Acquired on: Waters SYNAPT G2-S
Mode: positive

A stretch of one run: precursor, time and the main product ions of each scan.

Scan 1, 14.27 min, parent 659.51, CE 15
peak_mz = 74.10 i = 7 | peak_mz = 94.72 i = 6 | peak_mz = 121.10 i = 7 | peak_mz = 135.12 i = 5 | peak_mz = 138.99 i = 5 | peak_mz = 179.02 i = 5 | peak_mz = 227.21 i = 8 | peak_mz = 353.11 i = 5 | peak_mz = 495.27 i = 29 | peak_mz = 600.50 i = 5 | peak_mz = 607.38 i = 7 | peak_mz = 659.51 i = 100 | peak_mz = 659.54 i = 8 | peak_mz = 659.55 i = 5

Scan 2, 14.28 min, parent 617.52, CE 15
peak_mz = 51.58 i = 1 | peak_mz = 95.09 i = 1 | peak_mz = 98.06 i = 1 | peak_mz = 121.10 i = 2 | peak_mz = 129.09 i = 1 | peak_mz = 243.17 i = 1 | peak_mz = 340.30 i = 1 | peak_mz = 535.57 i = 1 | peak_mz = 562.52 i = 1 | peak_mz = 575.10 i = 2 | peak_mz = 575.11 i = 2 | peak_mz = 617.46 i = 1 | peak_mz = 617.48 i = 2 | peak_mz = 617.52 i = 100

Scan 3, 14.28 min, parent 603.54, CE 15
peak_mz = 67.06 i = 3 | peak_mz = 93.07 i = 5 | peak_mz = 107.09 i = 8 | peak_mz = 109.10 i = 5 | peak_mz = 121.10 i = 3 | peak_mz = 135.12 i = 5 | peak_mz = 219.70 i = 2 | peak_mz = 222.06 i = 3 | peak_mz = 247.25 i = 2 | peak_mz = 252.27 i = 2 | peak_mz = 265.25 i = 4 | peak_mz = 323.10 i = 4 | peak_mz = 341.10 i = 7 | peak_mz = 603.54 i = 100

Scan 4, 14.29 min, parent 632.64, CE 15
peak_mz = 87.49 i = 2 | peak_mz = 169.14 i = 2 | peak_mz = 252.27 i = 7 | peak_mz = 253.28 i = 2 | peak_mz = 264.27 i = 100 | peak_mz = 265.27 i = 29 | peak_mz = 282.28 i = 15 | peak_mz = 283.29 i = 3 | peak_mz = 368.40 i = 3 | peak_mz = 557.01 i = 2 | peak_mz = 602.63 i = 2 | peak_mz = 614.63 i = 7 | peak_mz = 615.63 i = 2 | peak_mz = 632.64 i = 17

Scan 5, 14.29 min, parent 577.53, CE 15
peak_mz = 81.07 i = 3 | peak_mz = 95.09 i = 3 | peak_mz = 109.10 i = 3 | peak_mz = 121.10 i = 3 | peak_mz = 123.12 i = 3 | peak_mz = 135.12 i = 3 | peak_mz = 171.14 i = 4 | peak_mz = 247.24 i = 4 | peak_mz = 248.25 i = 3 | peak_mz = 334.98 i = 4 | peak_mz = 356.00 i = 4 | peak_mz = 461.14 i = 4 | peak_mz = 462.88 i = 3 | peak_mz = 577.53 i = 100

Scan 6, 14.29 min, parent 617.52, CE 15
peak_mz = 109.10 i = 1 | peak_mz = 313.28 i = 2 | peak_mz = 339.29 i = 4 | peak_mz = 487.27 i = 1 | peak_mz = 515.75 i = 2 | peak_mz = 518.77 i = 1 | peak_mz = 530.21 i = 1 | peak_mz = 575.11 i = 2 | peak_mz = 576.11 i = 2 | peak_mz = 598.50 i = 1 | peak_mz = 613.70 i = 1 | peak_mz = 617.13 i = 1 | peak_mz = 617.45 i = 1 | peak_mz = 617.52 i = 100

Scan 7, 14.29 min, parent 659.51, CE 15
peak_mz = 165.40 i = 22 | peak_mz = 186.19 i = 19 | peak_mz = 191.11 i = 19 | peak_mz = 227.21 i = 27 | peak_mz = 234.82 i = 17 | peak_mz = 264.27 i = 31 | peak_mz = 387.20 i = 18 | peak_mz = 495.26 i = 38 | peak_mz = 551.33 i = 17 | peak_mz = 588.43 i = 18 | peak_mz = 598.47 i = 29 | peak_mz = 643.55 i = 19 | peak_mz = 659.50 i = 74 | peak_mz = 659.52 i = 100

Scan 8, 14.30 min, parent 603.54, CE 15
peak_mz = 93.07 i = 3 | peak_mz = 109.10 i = 3 | peak_mz = 121.10 i = 4 | peak_mz = 135.12 i = 4 | peak_mz = 193.32 i = 5 | peak_mz = 252.27 i = 3 | peak_mz = 264.07 i = 6 | peak_mz = 266.26 i = 3 | peak_mz = 300.12 i = 4 | peak_mz = 341.10 i = 5 | peak_mz = 381.17 i = 3 | peak_mz = 421.67 i = 6 | peak_mz = 603.33 i = 3 | peak_mz = 603.54 i = 100

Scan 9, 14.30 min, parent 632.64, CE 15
peak_mz = 252.27 i = 7 | peak_mz = 264.27 i = 100 | peak_mz = 265.27 i = 20 | peak_mz = 266.28 i = 2 | peak_mz = 282.28 i = 12 | peak_mz = 283.29 i = 2 | peak_mz = 295.54 i = 2 | peak_mz = 368.39 i = 2 | peak_mz = 602.63 i = 1 | peak_mz = 614.63 i = 4 | peak_mz = 615.63 i = 1 | peak_mz = 632.64 i = 26

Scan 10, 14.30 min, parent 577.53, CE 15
peak_mz = 69.07 i = 2 | peak_mz = 81.07 i = 3 | peak_mz = 93.07 i = 2 | peak_mz = 95.09 i = 3 | peak_mz = 95.09 i = 2 | peak_mz = 97.07 i = 2 | peak_mz = 109.10 i = 4 | peak_mz = 121.10 i = 2 | peak_mz = 135.12 i = 3 | peak_mz = 199.17 i = 2 | peak_mz = 239.24 i = 3 | peak_mz = 247.25 i = 2 | peak_mz = 266.26 i = 2 | peak_mz = 577.53 i = 100

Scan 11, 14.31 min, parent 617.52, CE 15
peak_mz = 99.06 i = 2 | peak_mz = 171.08 i = 2 | peak_mz = 173.10 i = 2 | peak_mz = 311.29 i = 1 | peak_mz = 313.28 i = 1 | peak_mz = 362.28 i = 1 | peak_mz = 381.16 i = 1 | peak_mz = 403.21 i = 1 | peak_mz = 407.49 i = 3 | peak_mz = 459.94 i = 1 | peak_mz = 575.11 i = 1 | peak_mz = 577.09 i = 1 | peak_mz = 594.82 i = 1 | peak_mz = 617.52 i = 100

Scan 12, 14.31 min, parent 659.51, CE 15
peak_mz = 264.28 i = 10 | peak_mz = 381.39 i = 6 | peak_mz = 427.34 i = 5 | peak_mz = 439.21 i = 7 | peak_mz = 442.14 i = 5 | peak_mz = 495.22 i = 11 | peak_mz = 495.27 i = 19 | peak_mz = 510.94 i = 6 | peak_mz = 524.97 i = 6 | peak_mz = 551.33 i = 7 | peak_mz = 602.54 i = 13 | peak_mz = 607.39 i = 7 | peak_mz = 644.57 i = 9 | peak_mz = 659.51 i = 100

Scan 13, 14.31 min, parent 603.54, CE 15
peak_mz = 81.07 i = 4 | peak_mz = 95.09 i = 2 | peak_mz = 107.08 i = 3 | peak_mz = 121.10 i = 8 | peak_mz = 123.12 i = 3 | peak_mz = 137.14 i = 3 | peak_mz = 192.05 i = 2 | peak_mz = 252.27 i = 2 | peak_mz = 264.07 i = 6 | peak_mz = 265.26 i = 3 | peak_mz = 277.22 i = 2 | peak_mz = 339.29 i = 2 | peak_mz = 341.10 i = 6 | peak_mz = 603.54 i = 100

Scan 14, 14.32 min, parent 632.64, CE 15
peak_mz = 58.79 i = 2 | peak_mz = 71.83 i = 2 | peak_mz = 82.90 i = 2 | peak_mz = 159.05 i = 2 | peak_mz = 194.48 i = 2 | peak_mz = 242.47 i = 4 | peak_mz = 252.27 i = 10 | peak_mz = 253.27 i = 2 | peak_mz = 264.27 i = 100 | peak_mz = 265.28 i = 19 | peak_mz = 282.28 i = 11 | peak_mz = 403.43 i = 2 | peak_mz = 424.40 i = 2 | peak_mz = 632.64 i = 20

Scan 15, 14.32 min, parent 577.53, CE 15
peak_mz = 95.09 i = 3 | peak_mz = 121.10 i = 4 | peak_mz = 175.06 i = 2 | peak_mz = 245.66 i = 5 | peak_mz = 247.25 i = 3 | peak_mz = 265.26 i = 2 | peak_mz = 362.14 i = 3 | peak_mz = 404.78 i = 3 | peak_mz = 405.31 i = 2 | peak_mz = 430.39 i = 5 | peak_mz = 504.97 i = 2 | peak_mz = 507.20 i = 2 | peak_mz = 568.60 i = 4 | peak_mz = 577.53 i = 100

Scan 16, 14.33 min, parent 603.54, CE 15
peak_mz = 95.09 i = 8 | peak_mz = 145.14 i = 10 | peak_mz = 192.45 i = 4 | peak_mz = 193.05 i = 3 | peak_mz = 247.24 i = 3 | peak_mz = 252.27 i = 2 | peak_mz = 264.07 i = 6 | peak_mz = 265.25 i = 3 | peak_mz = 341.10 i = 8 | peak_mz = 424.51 i = 6 | peak_mz = 528.02 i = 3 | peak_mz = 551.37 i = 2 | peak_mz = 569.52 i = 4 | peak_mz = 603.54 i = 100

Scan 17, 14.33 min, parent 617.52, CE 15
peak_mz = 120.08 i = 1 | peak_mz = 148.12 i = 1 | peak_mz = 169.13 i = 2 | peak_mz = 172.21 i = 1 | peak_mz = 192.04 i = 1 | peak_mz = 265.27 i = 1 | peak_mz = 334.25 i = 1 | peak_mz = 359.12 i = 1 | peak_mz = 523.36 i = 2 | peak_mz = 542.04 i = 2 | peak_mz = 575.10 i = 1 | peak_mz = 575.12 i = 1 | peak_mz = 617.52 i = 100 | peak_mz = 617.56 i = 1

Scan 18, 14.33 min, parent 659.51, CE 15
peak_mz = 227.20 i = 13 | peak_mz = 228.21 i = 9 | peak_mz = 264.27 i = 8 | peak_mz = 292.30 i = 8 | peak_mz = 297.25 i = 14 | peak_mz = 305.12 i = 8 | peak_mz = 369.36 i = 12 | peak_mz = 455.35 i = 11 | peak_mz = 467.28 i = 9 | peak_mz = 495.28 i = 15 | peak_mz = 559.30 i = 21 | peak_mz = 569.96 i = 30 | peak_mz = 659.51 i = 100 | peak_mz = 659.61 i = 9

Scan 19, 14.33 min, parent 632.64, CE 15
peak_mz = 252.27 i = 7 | peak_mz = 264.27 i = 100 | peak_mz = 265.28 i = 23 | peak_mz = 282.28 i = 14 | peak_mz = 283.29 i = 2 | peak_mz = 602.63 i = 2 | peak_mz = 614.63 i = 3 | peak_mz = 615.63 i = 2 | peak_mz = 632.64 i = 22

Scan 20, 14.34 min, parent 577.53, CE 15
peak_mz = 81.07 i = 2 | peak_mz = 93.07 i = 3 | peak_mz = 95.09 i = 2 | peak_mz = 107.09 i = 1 | peak_mz = 107.09 i = 2 | peak_mz = 121.10 i = 2 | peak_mz = 135.12 i = 2 | peak_mz = 171.14 i = 1 | peak_mz = 192.11 i = 1 | peak_mz = 199.18 i = 1 | peak_mz = 239.24 i = 1 | peak_mz = 405.70 i = 2 | peak_mz = 514.04 i = 1 | peak_mz = 577.53 i = 100

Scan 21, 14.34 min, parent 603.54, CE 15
peak_mz = 107.09 i = 3 | peak_mz = 121.10 i = 7 | peak_mz = 166.09 i = 5 | peak_mz = 190.18 i = 4 | peak_mz = 247.25 i = 3 | peak_mz = 265.26 i = 6 | peak_mz = 266.26 i = 3 | peak_mz = 293.21 i = 3 | peak_mz = 341.10 i = 5 | peak_mz = 342.10 i = 3 | peak_mz = 396.44 i = 3 | peak_mz = 550.48 i = 3 | peak_mz = 603.51 i = 3 | peak_mz = 603.54 i = 100

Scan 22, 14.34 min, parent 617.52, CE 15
peak_mz = 93.07 i = 1 | peak_mz = 145.11 i = 1 | peak_mz = 183.07 i = 1 | peak_mz = 231.54 i = 1 | peak_mz = 266.41 i = 1 | peak_mz = 441.33 i = 1 | peak_mz = 444.07 i = 1 | peak_mz = 492.18 i = 1 | peak_mz = 587.62 i = 2 | peak_mz = 600.46 i = 1 | peak_mz = 612.94 i = 1 | peak_mz = 617.44 i = 1 | peak_mz = 617.48 i = 1 | peak_mz = 617.52 i = 100

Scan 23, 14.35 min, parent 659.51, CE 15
peak_mz = 133.07 i = 14 | peak_mz = 149.13 i = 11 | peak_mz = 227.20 i = 19 | peak_mz = 313.10 i = 8 | peak_mz = 327.17 i = 12 | peak_mz = 607.41 i = 7 | peak_mz = 623.34 i = 10 | peak_mz = 643.56 i = 7 | peak_mz = 644.56 i = 7 | peak_mz = 647.21 i = 7 | peak_mz = 651.32 i = 8 | peak_mz = 659.39 i = 9 | peak_mz = 659.45 i = 8 | peak_mz = 659.51 i = 100

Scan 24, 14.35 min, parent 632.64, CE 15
peak_mz = 55.68 i = 3 | peak_mz = 77.69 i = 4 | peak_mz = 101.15 i = 5 | peak_mz = 149.12 i = 3 | peak_mz = 179.90 i = 3 | peak_mz = 246.21 i = 3 | peak_mz = 252.27 i = 6 | peak_mz = 264.27 i = 100 | peak_mz = 265.28 i = 19 | peak_mz = 282.28 i = 12 | peak_mz = 283.29 i = 3 | peak_mz = 368.80 i = 3 | peak_mz = 614.63 i = 4 | peak_mz = 632.64 i = 18

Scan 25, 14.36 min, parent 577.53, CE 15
peak_mz = 79.06 i = 2 | peak_mz = 83.09 i = 3 | peak_mz = 95.09 i = 3 | peak_mz = 109.10 i = 2 | peak_mz = 122.11 i = 2 | peak_mz = 130.18 i = 2 | peak_mz = 135.12 i = 3 | peak_mz = 171.22 i = 2 | peak_mz = 265.25 i = 3 | peak_mz = 333.10 i = 2 | peak_mz = 334.49 i = 2 | peak_mz = 367.99 i = 2 | peak_mz = 471.77 i = 2 | peak_mz = 577.53 i = 100

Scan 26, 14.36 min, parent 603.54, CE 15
peak_mz = 79.06 i = 3 | peak_mz = 81.07 i = 3 | peak_mz = 107.09 i = 3 | peak_mz = 115.54 i = 7 | peak_mz = 121.10 i = 3 | peak_mz = 135.12 i = 4 | peak_mz = 247.24 i = 3 | peak_mz = 264.07 i = 4 | peak_mz = 293.21 i = 3 | peak_mz = 341.10 i = 5 | peak_mz = 505.49 i = 3 | peak_mz = 538.81 i = 4 | peak_mz = 549.83 i = 4 | peak_mz = 603.54 i = 100

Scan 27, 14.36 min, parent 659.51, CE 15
peak_mz = 170.77 i = 10 | peak_mz = 184.89 i = 5 | peak_mz = 257.21 i = 6 | peak_mz = 343.05 i = 9 | peak_mz = 386.49 i = 15 | peak_mz = 460.34 i = 6 | peak_mz = 495.28 i = 11 | peak_mz = 551.33 i = 7 | peak_mz = 622.32 i = 12 | peak_mz = 642.95 i = 7 | peak_mz = 643.56 i = 10 | peak_mz = 644.56 i = 8 | peak_mz = 659.49 i = 11 | peak_mz = 659.51 i = 100

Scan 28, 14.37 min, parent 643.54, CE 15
peak_mz = 69.07 i = 1 | peak_mz = 125.29 i = 1 | peak_mz = 153.07 i = 1 | peak_mz = 178.17 i = 1 | peak_mz = 201.43 i = 2 | peak_mz = 240.03 i = 1 | peak_mz = 377.26 i = 1 | peak_mz = 555.52 i = 1 | peak_mz = 600.48 i = 2 | peak_mz = 643.20 i = 1 | peak_mz = 643.29 i = 2 | peak_mz = 643.49 i = 2 | peak_mz = 643.53 i = 100 | peak_mz = 643.57 i = 2

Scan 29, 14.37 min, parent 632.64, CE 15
peak_mz = 252.27 i = 7 | peak_mz = 264.27 i = 100 | peak_mz = 265.28 i = 21 | peak_mz = 266.28 i = 2 | peak_mz = 282.28 i = 11 | peak_mz = 283.29 i = 2 | peak_mz = 602.63 i = 1 | peak_mz = 614.62 i = 2 | peak_mz = 614.63 i = 2 | peak_mz = 615.63 i = 2 | peak_mz = 632.57 i = 1 | peak_mz = 632.64 i = 29

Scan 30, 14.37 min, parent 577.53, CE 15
peak_mz = 67.05 i = 2 | peak_mz = 81.07 i = 3 | peak_mz = 84.09 i = 2 | peak_mz = 107.09 i = 3 | peak_mz = 113.76 i = 2 | peak_mz = 135.12 i = 2 | peak_mz = 149.13 i = 2 | peak_mz = 165.81 i = 3 | peak_mz = 247.24 i = 3 | peak_mz = 265.25 i = 2 | peak_mz = 429.16 i = 2 | peak_mz = 552.72 i = 2 | peak_mz = 577.37 i = 2 | peak_mz = 577.53 i = 100

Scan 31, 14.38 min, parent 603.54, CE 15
peak_mz = 67.06 i = 5 | peak_mz = 79.05 i = 3 | peak_mz = 93.07 i = 3 | peak_mz = 93.07 i = 3 | peak_mz = 135.12 i = 7 | peak_mz = 149.14 i = 4 | peak_mz = 177.16 i = 6 | peak_mz = 222.05 i = 3 | peak_mz = 247.25 i = 4 | peak_mz = 341.10 i = 7 | peak_mz = 341.31 i = 3 | peak_mz = 538.19 i = 3 | peak_mz = 603.47 i = 6 | peak_mz = 603.54 i = 100

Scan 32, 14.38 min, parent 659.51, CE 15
peak_mz = 69.07 i = 21 | peak_mz = 341.31 i = 13 | peak_mz = 411.81 i = 10 | peak_mz = 439.21 i = 11 | peak_mz = 495.27 i = 11 | peak_mz = 510.63 i = 13 | peak_mz = 548.32 i = 10 | peak_mz = 636.41 i = 10 | peak_mz = 643.56 i = 11 | peak_mz = 659.46 i = 26 | peak_mz = 659.50 i = 100 | peak_mz = 659.52 i = 47 | peak_mz = 659.53 i = 10 | peak_mz = 659.64 i = 18

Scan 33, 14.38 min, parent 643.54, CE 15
peak_mz = 89.06 i = 1 | peak_mz = 109.10 i = 1 | peak_mz = 119.09 i = 1 | peak_mz = 137.14 i = 1 | peak_mz = 156.40 i = 1 | peak_mz = 175.11 i = 1 | peak_mz = 211.15 i = 1 | peak_mz = 404.04 i = 1 | peak_mz = 520.38 i = 1 | peak_mz = 610.92 i = 1 | peak_mz = 620.02 i = 1 | peak_mz = 643.32 i = 1 | peak_mz = 643.46 i = 1 | peak_mz = 643.54 i = 100

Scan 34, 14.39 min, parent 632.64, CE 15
peak_mz = 58.36 i = 4 | peak_mz = 65.45 i = 4 | peak_mz = 67.95 i = 8 | peak_mz = 71.36 i = 6 | peak_mz = 77.95 i = 4 | peak_mz = 82.82 i = 4 | peak_mz = 128.57 i = 5 | peak_mz = 194.51 i = 4 | peak_mz = 252.27 i = 6 | peak_mz = 264.27 i = 100 | peak_mz = 265.28 i = 21 | peak_mz = 282.28 i = 14 | peak_mz = 632.64 i = 10 | peak_mz = 632.65 i = 5

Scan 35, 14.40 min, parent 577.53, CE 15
peak_mz = 67.05 i = 3 | peak_mz = 81.07 i = 7 | peak_mz = 93.07 i = 7 | peak_mz = 95.09 i = 4 | peak_mz = 107.09 i = 4 | peak_mz = 221.23 i = 3 | peak_mz = 227.11 i = 2 | peak_mz = 239.24 i = 2 | peak_mz = 390.11 i = 3 | peak_mz = 390.68 i = 2 | peak_mz = 454.77 i = 7 | peak_mz = 534.34 i = 3 | peak_mz = 577.38 i = 2 | peak_mz = 577.53 i = 100

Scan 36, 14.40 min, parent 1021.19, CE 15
peak_mz = 743.29 i = 11 | peak_mz = 941.60 i = 8 | peak_mz = 964.47 i = 9 | peak_mz = 983.95 i = 10 | peak_mz = 995.23 i = 9 | peak_mz = 997.23 i = 8 | peak_mz = 1002.28 i = 9 | peak_mz = 1004.21 i = 11 | peak_mz = 1015.06 i = 13 | peak_mz = 1015.91 i = 14 | peak_mz = 1018.78 i = 7 | peak_mz = 1021.26 i = 39 | peak_mz = 1021.34 i = 81 | peak_mz = 1021.48 i = 100

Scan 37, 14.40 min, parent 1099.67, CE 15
peak_mz = 949.05 i = 8 | peak_mz = 1021.33 i = 7 | peak_mz = 1026.07 i = 6 | peak_mz = 1040.85 i = 7 | peak_mz = 1086.50 i = 7 | peak_mz = 1090.60 i = 7 | peak_mz = 1093.12 i = 9 | peak_mz = 1097.09 i = 22 | peak_mz = 1097.69 i = 6 | peak_mz = 1099.52 i = 7 | peak_mz = 1099.61 i = 14 | peak_mz = 1099.69 i = 10 | peak_mz = 1099.75 i = 62 | peak_mz = 1099.90 i = 100

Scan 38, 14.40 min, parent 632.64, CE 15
peak_mz = 81.07 i = 2 | peak_mz = 107.09 i = 1 | peak_mz = 252.27 i = 6 | peak_mz = 264.27 i = 100 | peak_mz = 265.28 i = 19 | peak_mz = 282.28 i = 13 | peak_mz = 283.29 i = 2 | peak_mz = 368.39 i = 2 | peak_mz = 614.62 i = 2 | peak_mz = 614.64 i = 1 | peak_mz = 615.64 i = 1 | peak_mz = 632.64 i = 17

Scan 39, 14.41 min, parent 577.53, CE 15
peak_mz = 59.05 i = 1 | peak_mz = 67.06 i = 3 | peak_mz = 93.07 i = 2 | peak_mz = 93.07 i = 3 | peak_mz = 95.09 i = 2 | peak_mz = 97.10 i = 3 | peak_mz = 121.11 i = 1 | peak_mz = 124.12 i = 1 | peak_mz = 239.24 i = 2 | peak_mz = 265.26 i = 3 | peak_mz = 322.29 i = 1 | peak_mz = 433.36 i = 2 | peak_mz = 443.25 i = 2 | peak_mz = 577.53 i = 100

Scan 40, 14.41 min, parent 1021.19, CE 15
peak_mz = 773.98 i = 12 | peak_mz = 824.51 i = 15 | peak_mz = 1007.12 i = 13 | peak_mz = 1007.69 i = 17 | peak_mz = 1018.36 i = 11 | peak_mz = 1021.05 i = 12 | peak_mz = 1021.17 i = 15 | peak_mz = 1021.20 i = 20 | peak_mz = 1021.26 i = 64 | peak_mz = 1021.34 i = 81 | peak_mz = 1021.40 i = 86 | peak_mz = 1021.48 i = 75 | peak_mz = 1021.50 i = 20 | peak_mz = 1021.55 i = 100

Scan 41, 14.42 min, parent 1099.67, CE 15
peak_mz = 967.52 i = 7 | peak_mz = 1028.26 i = 6 | peak_mz = 1051.15 i = 7 | peak_mz = 1065.56 i = 6 | peak_mz = 1075.77 i = 6 | peak_mz = 1086.71 i = 9 | peak_mz = 1089.21 i = 11 | peak_mz = 1093.07 i = 8 | peak_mz = 1096.38 i = 9 | peak_mz = 1096.73 i = 9 | peak_mz = 1097.21 i = 7 | peak_mz = 1097.80 i = 8 | peak_mz = 1099.29 i = 17 | peak_mz = 1100.05 i = 100

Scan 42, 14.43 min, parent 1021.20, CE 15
peak_mz = 120.08 i = 8 | peak_mz = 129.10 i = 7 | peak_mz = 824.51 i = 12 | peak_mz = 825.01 i = 7 | peak_mz = 932.98 i = 7 | peak_mz = 981.40 i = 7 | peak_mz = 1010.94 i = 7 | peak_mz = 1018.19 i = 15 | peak_mz = 1018.74 i = 10 | peak_mz = 1019.03 i = 14 | peak_mz = 1020.90 i = 22 | peak_mz = 1021.19 i = 57 | peak_mz = 1021.27 i = 56 | peak_mz = 1021.55 i = 100

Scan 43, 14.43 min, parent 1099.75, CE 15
peak_mz = 825.02 i = 4 | peak_mz = 1048.07 i = 5 | peak_mz = 1083.26 i = 5 | peak_mz = 1095.54 i = 6 | peak_mz = 1096.21 i = 6 | peak_mz = 1096.66 i = 4 | peak_mz = 1096.98 i = 4 | peak_mz = 1097.51 i = 4 | peak_mz = 1097.78 i = 4 | peak_mz = 1099.51 i = 10 | peak_mz = 1099.59 i = 10 | peak_mz = 1099.75 i = 30 | peak_mz = 1099.90 i = 60 | peak_mz = 1100.06 i = 100

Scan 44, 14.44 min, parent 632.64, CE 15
peak_mz = 81.07 i = 2 | peak_mz = 252.27 i = 10 | peak_mz = 253.28 i = 1 | peak_mz = 264.27 i = 100 | peak_mz = 264.80 i = 2 | peak_mz = 265.28 i = 21 | peak_mz = 266.28 i = 2 | peak_mz = 282.28 i = 13 | peak_mz = 283.28 i = 2 | peak_mz = 336.67 i = 4 | peak_mz = 394.67 i = 1 | peak_mz = 614.62 i = 2 | peak_mz = 614.64 i = 3 | peak_mz = 632.64 i = 17

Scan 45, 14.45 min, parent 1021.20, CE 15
peak_mz = 773.98 i = 8 | peak_mz = 825.01 i = 7 | peak_mz = 890.02 i = 8 | peak_mz = 997.78 i = 10 | peak_mz = 1004.55 i = 9 | peak_mz = 1015.19 i = 8 | peak_mz = 1015.38 i = 8 | peak_mz = 1018.10 i = 9 | peak_mz = 1018.77 i = 7 | peak_mz = 1021.16 i = 22 | peak_mz = 1021.26 i = 43 | peak_mz = 1021.34 i = 41 | peak_mz = 1021.41 i = 100 | peak_mz = 1021.55 i = 42

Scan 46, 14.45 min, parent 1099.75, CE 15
peak_mz = 312.96 i = 6 | peak_mz = 824.51 i = 14 | peak_mz = 825.01 i = 6 | peak_mz = 1021.77 i = 5 | peak_mz = 1080.92 i = 6 | peak_mz = 1086.76 i = 7 | peak_mz = 1092.39 i = 5 | peak_mz = 1096.00 i = 5 | peak_mz = 1096.60 i = 7 | peak_mz = 1097.08 i = 6 | peak_mz = 1099.39 i = 7 | peak_mz = 1099.59 i = 16 | peak_mz = 1099.75 i = 59 | peak_mz = 1100.06 i = 100

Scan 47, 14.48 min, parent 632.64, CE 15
peak_mz = 79.06 i = 1 | peak_mz = 96.08 i = 2 | peak_mz = 252.27 i = 9 | peak_mz = 264.27 i = 100 | peak_mz = 265.28 i = 21 | peak_mz = 282.28 i = 10 | peak_mz = 448.22 i = 3 | peak_mz = 597.20 i = 2 | peak_mz = 603.64 i = 2 | peak_mz = 614.63 i = 5 | peak_mz = 615.64 i = 2 | peak_mz = 616.65 i = 2 | peak_mz = 632.64 i = 17 | peak_mz = 632.65 i = 6

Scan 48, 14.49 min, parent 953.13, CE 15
peak_mz = 129.10 i = 19 | peak_mz = 717.44 i = 22 | peak_mz = 824.51 i = 37 | peak_mz = 825.01 i = 20 | peak_mz = 949.77 i = 21 | peak_mz = 952.73 i = 24 | peak_mz = 953.09 i = 20 | peak_mz = 953.19 i = 31 | peak_mz = 953.32 i = 100 | peak_mz = 953.35 i = 21 | peak_mz = 953.38 i = 73 | peak_mz = 953.45 i = 28 | peak_mz = 953.46 i = 21 | peak_mz = 953.52 i = 83

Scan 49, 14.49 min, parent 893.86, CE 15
peak_mz = 84.08 i = 34 | peak_mz = 120.08 i = 42 | peak_mz = 129.10 i = 68 | peak_mz = 717.44 i = 61 | peak_mz = 810.22 i = 28 | peak_mz = 824.51 i = 31 | peak_mz = 825.01 i = 38 | peak_mz = 865.47 i = 32 | peak_mz = 885.80 i = 28 | peak_mz = 890.31 i = 29 | peak_mz = 893.79 i = 38 | peak_mz = 893.86 i = 100 | peak_mz = 894.04 i = 64 | peak_mz = 894.17 i = 51

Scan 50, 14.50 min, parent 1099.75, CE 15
peak_mz = 824.51 i = 8 | peak_mz = 825.01 i = 9 | peak_mz = 1048.11 i = 5 | peak_mz = 1068.57 i = 7 | peak_mz = 1079.50 i = 10 | peak_mz = 1088.95 i = 7 | peak_mz = 1095.56 i = 7 | peak_mz = 1095.96 i = 7 | peak_mz = 1097.13 i = 6 | peak_mz = 1097.99 i = 6 | peak_mz = 1099.42 i = 6 | peak_mz = 1099.58 i = 17 | peak_mz = 1099.67 i = 56 | peak_mz = 1099.98 i = 100

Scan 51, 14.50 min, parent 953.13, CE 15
peak_mz = 120.08 i = 17 | peak_mz = 129.10 i = 23 | peak_mz = 717.44 i = 20 | peak_mz = 824.51 i = 29 | peak_mz = 825.01 i = 16 | peak_mz = 942.11 i = 15 | peak_mz = 950.33 i = 15 | peak_mz = 950.97 i = 17 | peak_mz = 951.21 i = 16 | peak_mz = 952.73 i = 17 | peak_mz = 952.92 i = 19 | peak_mz = 953.18 i = 31 | peak_mz = 953.25 i = 33 | peak_mz = 953.45 i = 100

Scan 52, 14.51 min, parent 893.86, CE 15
peak_mz = 84.08 i = 36 | peak_mz = 86.10 i = 30 | peak_mz = 129.10 i = 78 | peak_mz = 631.42 i = 29 | peak_mz = 717.44 i = 46 | peak_mz = 824.51 i = 41 | peak_mz = 825.01 i = 41 | peak_mz = 889.76 i = 28 | peak_mz = 891.80 i = 39 | peak_mz = 893.54 i = 30 | peak_mz = 893.67 i = 54 | peak_mz = 893.92 i = 91 | peak_mz = 894.04 i = 100 | peak_mz = 894.26 i = 37

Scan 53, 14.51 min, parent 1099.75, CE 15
peak_mz = 824.51 i = 6 | peak_mz = 825.01 i = 6 | peak_mz = 932.69 i = 7 | peak_mz = 1048.60 i = 6 | peak_mz = 1085.20 i = 5 | peak_mz = 1091.01 i = 6 | peak_mz = 1092.07 i = 7 | peak_mz = 1094.14 i = 6 | peak_mz = 1097.24 i = 7 | peak_mz = 1097.75 i = 11 | peak_mz = 1099.66 i = 27 | peak_mz = 1099.74 i = 52 | peak_mz = 1099.90 i = 100 | peak_mz = 1100.05 i = 96

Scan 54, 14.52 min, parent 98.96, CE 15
peak_mz = 51.11 i = 83 | peak_mz = 51.38 i = 68 | peak_mz = 51.69 i = 97 | peak_mz = 53.97 i = 65 | peak_mz = 59.51 i = 55 | peak_mz = 66.10 i = 58 | peak_mz = 76.22 i = 72 | peak_mz = 76.48 i = 100 | peak_mz = 85.15 i = 92 | peak_mz = 87.99 i = 87 | peak_mz = 93.40 i = 62 | peak_mz = 93.69 i = 58 | peak_mz = 96.43 i = 67 | peak_mz = 96.92 i = 99

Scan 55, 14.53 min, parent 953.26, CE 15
peak_mz = 120.08 i = 28 | peak_mz = 129.11 i = 35 | peak_mz = 717.94 i = 35 | peak_mz = 773.99 i = 28 | peak_mz = 825.01 i = 32 | peak_mz = 926.70 i = 26 | peak_mz = 937.62 i = 25 | peak_mz = 949.43 i = 45 | peak_mz = 950.32 i = 28 | peak_mz = 953.06 i = 39 | peak_mz = 953.24 i = 100 | peak_mz = 953.35 i = 51 | peak_mz = 953.45 i = 98 | peak_mz = 953.65 i = 98

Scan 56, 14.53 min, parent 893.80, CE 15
peak_mz = 120.08 i = 38 | peak_mz = 129.10 i = 51 | peak_mz = 717.44 i = 70 | peak_mz = 717.94 i = 39 | peak_mz = 824.51 i = 76 | peak_mz = 825.01 i = 38 | peak_mz = 867.26 i = 44 | peak_mz = 873.59 i = 38 | peak_mz = 891.53 i = 39 | peak_mz = 893.63 i = 43 | peak_mz = 893.73 i = 42 | peak_mz = 893.79 i = 74 | peak_mz = 893.98 i = 100 | peak_mz = 894.18 i = 63

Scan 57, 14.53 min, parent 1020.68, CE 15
peak_mz = 825.01 i = 69 | peak_mz = 948.06 i = 49 | peak_mz = 981.78 i = 54 | peak_mz = 1009.34 i = 59 | peak_mz = 1009.54 i = 59 | peak_mz = 1010.74 i = 51 | peak_mz = 1014.39 i = 49 | peak_mz = 1016.78 i = 69 | peak_mz = 1017.33 i = 51 | peak_mz = 1020.32 i = 72 | peak_mz = 1020.38 i = 59 | peak_mz = 1020.43 i = 57 | peak_mz = 1020.54 i = 52 | peak_mz = 1020.78 i = 100

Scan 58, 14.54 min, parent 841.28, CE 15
peak_mz = 84.08 i = 48 | peak_mz = 110.15 i = 46 | peak_mz = 129.10 i = 100 | peak_mz = 717.43 i = 39 | peak_mz = 717.94 i = 50 | peak_mz = 824.51 i = 65 | peak_mz = 824.98 i = 67 | peak_mz = 825.01 i = 43 | peak_mz = 830.22 i = 39 | peak_mz = 831.41 i = 41 | peak_mz = 838.16 i = 40 | peak_mz = 839.31 i = 47 | peak_mz = 841.07 i = 61 | peak_mz = 841.13 i = 45

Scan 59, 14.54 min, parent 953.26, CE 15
peak_mz = 717.44 i = 18 | peak_mz = 824.51 i = 15 | peak_mz = 913.98 i = 18 | peak_mz = 932.88 i = 21 | peak_mz = 935.51 i = 16 | peak_mz = 937.29 i = 15 | peak_mz = 940.50 i = 15 | peak_mz = 943.22 i = 16 | peak_mz = 950.23 i = 16 | peak_mz = 951.14 i = 15 | peak_mz = 952.92 i = 17 | peak_mz = 953.18 i = 17 | peak_mz = 953.37 i = 39 | peak_mz = 953.58 i = 100

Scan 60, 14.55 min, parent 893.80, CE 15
peak_mz = 86.10 i = 39 | peak_mz = 129.10 i = 47 | peak_mz = 717.44 i = 50 | peak_mz = 717.94 i = 54 | peak_mz = 824.51 i = 71 | peak_mz = 825.01 i = 41 | peak_mz = 872.06 i = 43 | peak_mz = 891.83 i = 56 | peak_mz = 891.88 i = 41 | peak_mz = 893.73 i = 45 | peak_mz = 893.79 i = 100 | peak_mz = 893.92 i = 95 | peak_mz = 894.05 i = 45 | peak_mz = 894.16 i = 67
